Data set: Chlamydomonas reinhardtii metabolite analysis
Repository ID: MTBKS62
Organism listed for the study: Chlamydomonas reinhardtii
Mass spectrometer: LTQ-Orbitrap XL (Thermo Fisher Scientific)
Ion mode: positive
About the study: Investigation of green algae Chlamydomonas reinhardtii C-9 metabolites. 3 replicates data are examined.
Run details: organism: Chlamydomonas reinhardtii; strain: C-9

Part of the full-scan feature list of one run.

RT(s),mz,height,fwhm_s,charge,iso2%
983,202.064,3.0e4,13,-,-
986,269.972,1.6e5,19,-,-
986,301.962,9.6e4,19,-,-
986,233.975,7.9e4,16,-,-
986,285.946,6.3e4,19,-,-
986,353.976,6.0e4,19,-,-
986,235.176,5.8e4,52,-,-
986,421.963,4.5e4,19,-,-
986,369.950,4.4e4,19,-,-
986,245.115,4.4e4,41,-,-
986,337.960,4.1e4,19,-,-
986,810.439,4.0e4,103,-,-
986,377.142,3.8e4,35,-,-
986,389.931,3.0e4,13,-,-
989,191.066,8.1e4,35,-,-
989,214.969,6.7e4,70,-,-
989,548.269,4.0e4,28,-,-
989,359.942,3.7e4,19,-,-
992,174.938,1.2e5,28,-,-
992,553.261,7.4e4,69,-,-
992,881.887,6.0e4,111,-,-
995,346.124,1.7e5,19,1,-
995,263.087,1.4e5,25,-,-
995,300.905,1.1e5,28,-,-
995,310.913,1.0e5,28,-,-
995,378.900,9.3e4,28,-,-
995,316.879,6.0e4,28,-,-
995,415.448,3.9e4,35,-,-
995,452.853,3.3e4,25,-,-
998,365.105,1.7e5,22,1,-
998,294.939,1.7e5,31,-,-
998,177.123,1.4e5,16,-,-
998,232.917,1.4e5,31,-,-
998,485.064,1.1e5,22,-,-
998,572.199,1.0e5,28,2,-
998,501.080,7.0e4,16,-,-
998,325.113,7.0e4,22,-,-
998,1346.072,6.1e4,34,-,-
998,449.067,5.9e4,19,-,-
998,1345.738,5.4e4,30,1,-
